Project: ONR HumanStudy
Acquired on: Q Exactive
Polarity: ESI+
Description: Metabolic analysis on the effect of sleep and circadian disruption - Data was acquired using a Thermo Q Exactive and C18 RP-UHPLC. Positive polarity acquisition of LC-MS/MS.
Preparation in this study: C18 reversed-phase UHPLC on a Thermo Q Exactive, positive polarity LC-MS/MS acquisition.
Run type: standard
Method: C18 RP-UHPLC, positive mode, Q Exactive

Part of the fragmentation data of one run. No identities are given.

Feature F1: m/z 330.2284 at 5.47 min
171.0139 100
239.1126 40
307.2109 23
155.0190 18
153.0033 14
172.0164 13
223.1182 9
240.1138 8
308.2133 7
221.1023 6
194.0302 3
207.1238 3
289.2054 3
156.0210 2

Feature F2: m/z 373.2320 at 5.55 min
327.2264 100
90.9765 94
328.2298 26
373.2325 22
123.9645 15
121.9661 9
146.9803 7
144.9839 4
164.9690 4
327.1716 4
329.2479 4
162.9708 3
95.0860 2
109.1019 1

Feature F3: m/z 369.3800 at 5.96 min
324.3253 100
325.3291 25
90.9766 13
325.2174 10
107.9679 10
71.0863 8
80.9485 7
324.2899 5
57.0705 4
97.1015 4
91.0576 3
96.9225 3
58.0659 3
147.0660 3

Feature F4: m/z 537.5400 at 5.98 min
282.2779 100
281.2946 30
283.2823 27
299.3098 22
90.9770 9
300.3114 4
57.0707 4
158.9657 3
133.0870 3
537.5427 3
300.0660 3
69.0704 3
89.0604 3
107.9684 3

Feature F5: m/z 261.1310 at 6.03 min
261.1305 100
239.9080 17
237.9102 15
148.9779 5
189.8833 4
90.9773 4
107.9675 4
217.0559 2
80.9484 2
150.9761 2
58.8988 2
138.1817 2
58.0660 2
54.0633 2

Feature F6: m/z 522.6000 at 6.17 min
522.5984 100
57.0705 12
71.0862 9
89.0603 8
73.0292 5
128.9518 4
109.9319 4
433.0710 4
158.9647 4
59.0497 4
80.9483 4
58.9834 4
59.0297 3

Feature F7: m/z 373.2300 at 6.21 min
90.9766 100
327.2265 93
328.2296 24
80.9485 7
135.1172 5
170.9654 4
67.0546 4
283.2648 4
268.3021 4
97.1015 4
284.7996 4
89.0606 4
62.9824 3
87.0442 3

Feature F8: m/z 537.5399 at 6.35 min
282.2776 100
281.2947 33
299.3051 32
283.2825 20
90.9773 8
282.2496 4
95.0859 4
300.3112 4
299.0657 3
537.5392 3
89.0604 3
133.0863 3
107.9680 3
158.9659 3

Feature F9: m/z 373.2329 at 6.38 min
90.9766 100
327.2265 83
328.2351 19
170.9661 6
135.1178 5
62.9825 4
74.0970 2
67.0550 2
64.9443 2

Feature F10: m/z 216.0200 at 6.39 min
193.0036 100
80.9479 41
195.0016 31
216.0195 12
90.9765 12
148.9793 8
162.9927 7
107.9667 6
86.0599 6
194.0064 5
192.9568 4
160.9794 3
62.9825 3
164.9920 3

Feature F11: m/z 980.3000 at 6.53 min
59.0608 100
60.0560 62
299.0618 16
91.0582 15
239.0983 12
225.0463 9
167.0579 9
73.0476 7
359.0328 4
355.0756 4
300.0638 3
221.0876 2
387.7356 2
202.8674 2

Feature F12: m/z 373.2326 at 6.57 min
90.9766 100
327.2267 91
373.2368 29
328.2305 22
170.9653 10
62.9822 4
89.0602 4
283.2667 4
234.1992 3
69.0457 3
216.9183 3
124.1200 3
83.0865 2

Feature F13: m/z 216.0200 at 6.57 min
193.0036 100
195.0017 31
80.9479 30
216.0194 13
90.9766 9
194.0073 8
148.9764 6
162.9928 6
107.9668 5
86.0600 5
160.9769 4
150.9756 3
164.9913 2
174.9936 2

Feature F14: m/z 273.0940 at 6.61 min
273.0938 100
228.9091 33
251.9251 22
150.1025 10
118.9728 6
62.9824 2
80.9484 2
135.0823 2
251.2326 1
68.0498 1
232.1577 1
90.9773 1
233.0772 1
95.0862 1

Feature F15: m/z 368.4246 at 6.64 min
368.4252 100
324.3256 46
325.3280 7
345.9602 7
90.9774 6
158.9661 5
295.9370 4
60.0817 4
107.9678 4
255.0606 2
71.0861 2
327.1957 2
57.0707 2
80.9485 1

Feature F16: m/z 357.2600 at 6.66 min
357.2617 100
89.0604 7
80.9486 6
339.2305 6
73.0290 5
90.9772 5
133.0876 4
116.0537 4
291.0614 3
236.9975 3
186.8069 3
173.2137 3
61.0319 3
52.0138 2

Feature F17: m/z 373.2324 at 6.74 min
90.9766 100
327.2264 89
328.2305 24
62.9823 11
170.9658 6
238.9520 3
87.0443 3
55.0411 2
53.9654 2

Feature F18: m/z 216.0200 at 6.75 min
193.0036 100
195.0016 32
80.9479 32
216.0190 12
90.9765 9
194.0051 6
148.9763 6
107.9668 6
162.9927 5
86.0600 4
150.9754 4
160.9773 3
164.9910 2
174.9930 2

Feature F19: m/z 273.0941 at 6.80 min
273.0938 100
228.9092 31
251.9247 21
150.1025 9
118.9716 8
62.9825 2
90.9770 2
233.0787 2
68.0503 2
201.1658 1
183.1040 1
174.9782 1
105.0473 1
106.0874 1

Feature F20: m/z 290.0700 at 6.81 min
267.0585 100
269.0564 39
290.0743 26
265.0468 23
268.0653 15
163.0198 14
125.9990 14
89.0604 10
139.9237 9
166.9717 8
222.0025 8
150.9945 8
239.9095 5
71.0861 4

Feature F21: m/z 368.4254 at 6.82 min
368.4249 100
324.3254 68
345.9625 10
325.3282 10
90.9774 8
60.0816 5
80.9485 4
295.9382 4
324.2906 3
158.9655 2
71.0863 2
107.9675 2
95.0861 2
57.0706 2

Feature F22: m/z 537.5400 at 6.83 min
282.2778 100
299.3044 37
281.2934 30
283.2821 25
90.9774 16
158.9663 11
89.0603 6
57.0706 4
95.0859 4
71.0861 3
226.9549 3
97.1021 3
180.1084 3
90.9723 3

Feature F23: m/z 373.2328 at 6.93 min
90.9766 100
327.2264 94
328.2354 28
62.9823 10
170.9655 7
95.0862 3
80.8880 3

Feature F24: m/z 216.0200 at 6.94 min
193.0036 100
80.9479 35
195.0016 33
216.0192 14
90.9766 11
148.9768 6
194.0059 5
162.9927 5
107.9668 5
86.0601 4
164.9909 3
150.9758 2
160.9773 2
192.9536 2

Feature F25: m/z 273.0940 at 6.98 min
273.0939 100
228.9092 46
251.9250 32
150.1027 10
118.9717 8
203.1455 2
62.9825 2
228.8890 2
233.0783 2
90.9770 1
193.0063 1
170.1712 1
234.8928 1
201.1667 1

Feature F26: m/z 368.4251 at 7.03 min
368.4251 100
324.3255 83
345.9608 14
325.3309 13
90.9767 10
295.9379 8
107.9677 6
80.9486 6
57.0706 3
158.9659 3
60.0815 2
96.9225 2
71.0861 2
233.0785 2

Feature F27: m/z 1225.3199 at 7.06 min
91.0573 100
73.0470 35
357.0667 28
355.0691 27
299.0602 23
167.0553 22
361.0264 21
285.0140 20
301.0593 17
356.0719 17
287.0063 16
300.0618 16
359.0275 15
358.0695 14

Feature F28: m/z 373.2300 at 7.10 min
327.2263 100
90.9765 98
373.2331 26
328.2295 24
170.9657 9
62.9825 6
155.8313 3
283.2664 3
141.0432 3

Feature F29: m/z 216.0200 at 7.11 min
193.0035 100
80.9479 33
195.0016 31
216.0193 13
90.9766 11
148.9767 6
194.0066 6
162.9929 5
107.9668 4
86.0601 4
150.9750 3
160.9768 3
164.9914 3
174.9921 3

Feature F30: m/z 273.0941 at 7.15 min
273.0939 100
228.9093 33
251.9251 23
150.1028 11
118.9716 7
62.9823 3
233.0788 2
80.9485 1
256.2648 1
232.1576 1
172.1455 1
132.1684 1
86.1159 1

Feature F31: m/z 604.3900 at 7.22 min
177.1273 100
207.1017 57
263.1630 48
87.0440 46
121.0662 19
163.0776 17
178.1330 13
219.1415 6
264.1712 4
59.0496 3
120.8406 3
162.1292 3

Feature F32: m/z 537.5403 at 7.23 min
282.2780 100
281.2942 40
299.3041 19
90.9768 18
283.2856 16
158.9657 12
537.5443 5
57.0705 4
89.0607 4
343.2284 4
226.9541 4
299.0646 4
71.0861 3
184.9807 3

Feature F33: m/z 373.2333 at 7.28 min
90.9766 100
327.2264 69
373.2381 20
328.2313 18
62.9825 5
367.2838 3
170.9661 3
234.2243 3
212.0389 3
75.0835 3
83.0862 2
59.0499 2

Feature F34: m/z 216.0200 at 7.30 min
193.0036 100
80.9479 33
195.0016 31
216.0191 12
90.9766 9
148.9765 6
194.0066 6
162.9925 6
107.9666 4
86.0601 4
160.9770 3
150.9753 3
164.9904 3
174.9934 2

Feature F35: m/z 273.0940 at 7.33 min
273.0938 100
228.9093 35
251.9251 26
150.1047 8
118.9717 8
193.0056 3
233.0791 2
80.9486 2
62.9824 1
203.1447 1
201.1648 1
250.9079 1
256.2670 1
88.0763 1

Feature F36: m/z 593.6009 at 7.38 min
310.3147 100
309.3250 31
311.3126 26
327.3361 24
255.0587 7
328.3445 5
310.2762 5
593.6093 4
309.2929 2
327.2298 2
57.0706 2
95.0862 2
184.9819 2
90.9773 1

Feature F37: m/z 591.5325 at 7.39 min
310.3093 100
591.5311 59
309.3254 34
327.3361 22
184.9826 9
252.9706 7
57.0705 3
109.1022 3
89.0603 2
90.9771 2
233.7514 2
158.9653 2
107.9667 2
273.8445 2

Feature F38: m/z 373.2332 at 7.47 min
90.9766 100
327.2266 88
328.2362 21
170.9658 10
62.9826 10
158.9652 4
59.0498 3
121.1022 3
89.0600 3
128.9556 3
135.1184 3
95.0861 2
82.0575 2
59.9265 2

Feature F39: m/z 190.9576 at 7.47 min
108.9042 100
149.9307 62
123.9644 27
121.9663 19
167.9411 15
140.9928 7
146.9821 6
169.0237 4
146.0982 4
133.0663 4
144.9835 4
135.1183 2
106.9056 2
167.0081 2

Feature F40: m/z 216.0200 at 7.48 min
193.0036 100
80.9479 36
195.0017 36
216.0191 12
90.9766 11
194.0068 6
148.9765 6
107.9669 5
162.9929 5
164.9906 4
86.0601 4
150.9751 3
160.9775 3
174.9934 2

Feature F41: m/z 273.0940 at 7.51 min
273.0939 100
228.9093 44
251.9252 30
150.1026 12
118.9716 7
62.9823 3
201.1666 2
233.0778 2
203.1445 2
80.9483 2
228.8888 2
216.0217 1
193.0047 1
90.9773 1

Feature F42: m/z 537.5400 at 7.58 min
282.2776 100
281.2949 29
283.2819 23
299.3053 18
90.9774 9
158.9655 4
300.3119 3
300.0651 3
71.0863 3
299.0633 3
537.5452 3
89.0604 3
310.3123 2
167.0583 2

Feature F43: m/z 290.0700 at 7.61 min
267.0587 100
269.0562 33
265.0421 18
268.0658 16
125.9989 13
163.0195 11
268.9539 9
151.1243 6
89.0605 5
239.9095 5
139.9238 4
90.9773 4
121.9678 4
247.0359 3

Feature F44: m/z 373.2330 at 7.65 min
90.9766 100
327.2262 79
373.2383 17
328.2348 16
80.9487 12
158.9661 11
62.9824 5
170.9654 4
293.0756 4
103.0761 4
316.1942 3
118.9723 3
335.8741 2
83.0291 2

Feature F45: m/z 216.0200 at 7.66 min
193.0034 100
80.9479 54
195.0015 29
90.9765 15
216.0191 12
164.9909 9
194.0069 7
148.9769 6
162.9925 6
150.9751 4
160.9770 3
174.9924 2
111.0554 2
86.0600 1

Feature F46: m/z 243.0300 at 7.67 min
193.0034 100
243.0296 82
107.9668 37
148.9770 36
195.0016 34
150.9751 12
199.0040 9
90.9766 8
162.9926 8
221.0347 7
194.0070 7
174.9920 5
216.0188 4
142.1590 4

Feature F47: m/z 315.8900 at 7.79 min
265.8702 100
293.8700 71
248.9039 44
263.8750 41
292.8774 38
84.9597 35
291.8666 34
252.8976 30
264.8775 29
294.8797 28
270.9086 27
274.8686 26
266.9147 25
276.8736 25

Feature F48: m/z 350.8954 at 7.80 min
304.8628 100
260.8751 53
305.8890 39
286.8577 33
306.8677 30
180.8640 25
268.0656 23
270.0587 22
84.9597 22
257.8808 19
303.8888 19
277.8919 18
262.8780 15
259.8789 15

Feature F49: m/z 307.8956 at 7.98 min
257.8763 100
255.8809 88
286.9266 65
244.8864 55
285.8757 42
266.8770 32
283.8825 25
256.8857 22
121.9677 22
182.8905 21
84.9601 19
263.9066 14
57.9355 12
237.9115 12

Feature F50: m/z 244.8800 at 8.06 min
121.9662 100
221.8623 97
123.9643 75
176.9719 71
144.9822 44
146.9805 43
223.8600 36
128.9509 34
194.9835 29
222.9366 27
204.9284 24
204.9666 21
162.8273 20
146.9619 20

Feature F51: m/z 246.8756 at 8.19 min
226.9575 100
203.9383 65
208.9468 63
224.9270 44
226.9263 41
185.9277 26
192.9105 8
84.9604 7
206.9819 6
184.9716 4
210.9243 4
227.9402 4
186.9379 4
227.9580 4
